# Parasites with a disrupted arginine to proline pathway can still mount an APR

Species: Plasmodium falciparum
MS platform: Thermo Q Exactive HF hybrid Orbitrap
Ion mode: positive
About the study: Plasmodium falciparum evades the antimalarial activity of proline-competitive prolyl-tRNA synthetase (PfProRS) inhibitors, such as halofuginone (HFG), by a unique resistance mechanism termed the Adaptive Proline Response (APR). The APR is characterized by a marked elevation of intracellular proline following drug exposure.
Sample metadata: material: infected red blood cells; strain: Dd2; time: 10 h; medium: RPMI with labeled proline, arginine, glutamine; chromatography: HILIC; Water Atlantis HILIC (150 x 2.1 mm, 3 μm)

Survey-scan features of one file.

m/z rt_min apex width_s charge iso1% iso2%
214.089 0.43 5.8e6 1 - - -
198.185 0.47 8.3e6 1 1 13 1
196.169 0.47 7.5e6 20 1 13 -
214.089 0.48 8.8e7 2 1 11 5
158.027 0.48 8.0e6 2 1 6 4
102.128 0.49 2.9e7 1 - - -
100.076 0.49 3.1e6 3 - - -
74.096 0.49 4.0e7 1 - - -
74.096 0.50 3.7e7 1 - - -
100.075 0.50 3.1e6 5 - - -
74.096 0.51 4.2e7 1 - - -
102.128 0.51 3.8e7 3 - - -
124.087 0.51 4.4e6 2 - - -
74.096 0.52 4.0e7 1 - - -
74.096 0.53 4.3e7 1 - - -
74.096 0.54 3.5e7 2 - - -
128.143 0.55 3.2e6 2 1 10 -
102.128 0.55 4.3e7 3 - - -
201.232 0.56 7.8e6 12 1 13 1
74.096 0.57 4.5e7 2 1 5 -
102.128 0.57 4.4e7 3 1 7 -
128.143 0.57 3.4e6 1 1 9 -
74.096 0.58 4.1e7 1 1 5 -
74.096 0.59 4.1e7 1 - - -
74.096 0.62 4.1e7 3 - - -
102.128 0.62 4.0e7 2 1 7 -
102.128 0.63 4.0e7 1 - - -
74.096 0.63 3.7e7 1 1 5 -
102.128 0.64 3.8e7 2 - - -
74.096 0.65 3.9e7 2 - - -
74.096 0.66 3.6e7 1 1 0 -
102.128 0.68 3.1e7 1 - - -
74.096 0.69 3.4e7 1 - - -
124.087 0.69 6.6e6 2 - - -
102.128 0.70 3.4e7 4 1 6 -
74.096 0.71 3.4e7 3 - - -
102.128 0.73 3.0e7 1 - - -
124.087 0.73 6.1e6 1 - - -
74.096 0.74 3.1e7 1 - - -
74.096 0.75 3.5e7 1 - - -
102.128 0.75 3.1e7 1 - - -
198.185 0.75 3.5e6 4 - - -
102.128 0.76 3.1e7 3 - - -
124.087 0.77 7.5e6 3 1 6 -
74.096 0.79 3.2e7 1 - - -
74.096 0.80 2.6e7 1 - - -
124.087 0.81 7.3e6 1 - - -
124.087 0.82 7.8e6 3 - - -
74.096 0.83 2.8e7 1 1 0 -
102.128 0.83 2.7e7 2 1 7 -
201.232 0.83 3.5e6 37 - - -
102.128 0.84 2.6e7 1 1 7 -
124.087 0.84 8.4e6 2 1 6 -
102.128 0.85 2.6e7 3 - - -
74.096 0.86 2.7e7 2 - - -
74.096 0.87 2.7e7 2 - - -
214.089 0.87 1.2e7 5 - - -
124.087 0.88 8.9e6 3 - - -
74.096 0.90 2.3e7 1 - - -
124.087 0.90 9.3e6 1 - - -
102.128 0.91 2.3e7 1 - - -
74.096 0.92 2.2e7 1 1 5 -
124.087 0.93 1.0e7 3 1 7 -
102.128 0.94 2.3e7 4 - - -
74.096 0.94 2.2e7 2 1 0 -
214.089 0.94 1.3e7 10 - - -
74.096 0.95 2.2e7 1 - - -
102.128 0.95 2.1e7 1 - - -
102.128 0.96 2.1e7 2 - - -
74.096 0.97 2.2e7 2 1 5 -
124.087 0.98 1.1e7 1 1 7 -
102.128 0.99 2.1e7 2 - - -
102.128 0.99 2.0e7 1 - - -
74.096 0.99 1.9e7 1 - - -
74.096 1.01 1.9e7 1 - - -
102.128 1.02 2.0e7 3 - - -
74.096 1.02 2.0e7 1 - - -
124.087 1.03 1.2e7 4 - - -
74.096 1.04 1.8e7 1 - - -
102.128 1.06 1.8e7 3 - - -
74.096 1.06 1.7e7 3 - - -
124.087 1.06 1.3e7 2 1 6 -
102.128 1.08 1.7e7 3 - - -
74.096 1.09 1.6e7 3 - - -
102.128 1.11 1.7e7 2 - - -
74.096 1.11 1.5e7 3 - - -
296.045 1.13 6.1e6 16 1 4 -
198.185 1.13 3.7e6 20 - - -
102.128 1.14 1.7e7 4 - - -
74.096 1.15 1.5e7 4 1 4 -
74.096 1.19 1.3e7 1 1 5 -
214.089 1.20 1.4e7 16 1 0 4
74.096 1.20 1.1e7 2 - - -
102.128 1.21 1.4e7 4 1 0 -
124.087 1.23 1.6e7 3 - - -
74.096 1.25 1.1e7 4 1 0 -
124.087 1.26 1.7e7 2 1 6 -
102.128 1.28 1.2e7 2 - - -
74.096 1.28 9.1e6 2 - - -
198.185 1.28 4.0e6 11 - - -
102.128 1.30 1.2e7 2 - - -
74.096 1.31 8.6e6 3 - - -
124.087 1.32 1.9e7 2 1 6 -
102.128 1.32 1.1e7 1 - - -
102.128 1.33 1.0e7 1 - - -
74.096 1.34 6.0e6 1 - - -
124.087 1.35 1.8e7 1 - - -
74.096 1.35 6.4e6 2 - - -
102.128 1.37 9.1e6 1 - - -
74.096 1.37 5.8e6 1 - - -
102.128 1.37 9.2e6 1 - - -
74.096 1.37 5.7e6 1 - - -
124.087 1.38 1.9e7 1 1 6 -
74.096 1.38 6.0e6 2 - - -
102.128 1.39 8.7e6 1 - - -
74.096 1.39 5.2e6 2 - - -
102.128 1.40 8.8e6 2 - - -
124.087 1.41 2.1e7 2 - - -
100.076 1.42 3.3e6 4 - - -
214.089 1.43 1.2e7 8 1 0 -
74.096 1.43 4.6e6 2 - - -
100.075 1.44 3.1e6 3 - - -
74.096 1.44 4.4e6 1 - - -
102.128 1.46 6.9e6 5 - - -
124.087 1.47 2.2e7 4 1 7 -
198.185 1.47 4.4e6 18 - - -
100.076 1.47 3.2e6 4 - - -
196.169 1.48 3.3e6 25 - - -
100.076 1.48 3.1e6 1 - - -
214.089 1.48 1.5e7 10 - - -
124.087 1.49 2.3e7 2 1 0 -
74.096 1.50 3.2e6 1 - - -
124.087 1.51 2.2e7 1 - - -
124.087 1.54 2.3e7 3 1 7 -
102.128 1.55 5.2e6 5 1 7 -
100.075 1.56 3.1e6 5 - - -
124.087 1.59 2.1e7 2 - - -
214.089 1.64 1.1e7 2 - - -
214.089 1.68 1.0e7 2 - - -
214.089 1.71 1.0e7 3 - - -
654.331 1.72 5.5e6 5 - - -
637.304 1.73 3.4e6 5 1 36 -
149.023 1.74 4.7e6 2 1 8 -
391.283 1.74 7.7e6 4 1 25 4
198.185 1.75 3.6e6 10 - - -
420.331 1.76 4.8e6 5 1 25 3
214.089 1.79 1.2e7 9 - - -
124.087 1.80 2.1e7 4 - - -
198.185 1.81 3.4e6 7 - - -
685.622 1.82 1.2e7 4 - - -
531.407 1.82 4.1e6 4 1 31 5
686.626 1.83 5.5e6 4 1 23 4
369.351 1.85 1.2e7 3 1 30 4
124.087 1.90 1.8e7 1 - - -
701.617 1.91 4.5e7 3 1 48 12
214.089 1.91 1.2e7 2 - - -
648.628 1.93 5.2e6 3 1 46 5
119.086 1.96 5.2e6 1 1 11 -
135.080 1.97 3.6e6 1 - - -
538.519 1.97 3.3e6 3 1 43 5
119.086 1.97 2.2e7 1 - - -
399.250 1.97 6.9e6 3 1 20 2
665.654 1.97 5.0e6 3 1 46 9
460.268 1.98 4.2e7 5 1 28 5
135.080 1.98 6.5e6 1 1 10 -
437.192 1.98 5.0e6 4 - - -
415.210 2.00 1.8e8 4 1 27 4
432.237 2.00 9.6e7 4 1 26 4
281.138 2.00 9.0e6 4 - - -
119.086 2.01 2.5e7 4 1 9 1
124.087 2.01 2.3e7 1 - - -
338.341 2.01 7.1e6 3 1 24 3
226.180 2.01 4.8e6 4 1 16 -
387.192 2.01 3.4e6 3 1 22 -
228.195 2.01 3.3e6 4 - - -
124.087 2.02 2.3e7 1 - - -
196.169 2.02 3.2e6 1 - - -
198.185 2.03 4.7e6 10 - - -
124.087 2.04 2.4e7 2 - - -
196.169 2.04 3.2e6 21 - - -
214.089 2.05 1.4e7 8 - - -
265.003 2.05 5.6e7 4 1 3 -
279.018 2.07 5.6e6 4 1 5 -
446.216 2.07 3.4e6 2 1 25 4
100.075 2.07 3.3e6 12 - - -
429.190 2.07 3.0e6 3 1 25 4
124.087 2.07 2.5e7 3 1 7 -
158.154 2.08 7.1e6 1 1 11 -
681.648 2.09 1.5e7 2 1 46 10
199.180 2.10 7.6e6 1 1 12 -
198.185 2.10 1.2e7 2 1 13 7
300.289 2.11 3.7e6 2 1 20 -
355.063 2.11 2.1e7 2 1 21 4
228.195 2.11 7.3e6 2 1 14 -
226.180 2.11 3.5e6 2 1 13 -
163.133 2.11 3.4e6 3 1 9 4
186.221 2.15 7.7e6 11 1 13 -
124.087 2.15 1.3e7 3 - - -
214.089 2.16 2.1e7 3 - - -
124.087 2.17 1.6e7 3 - - -
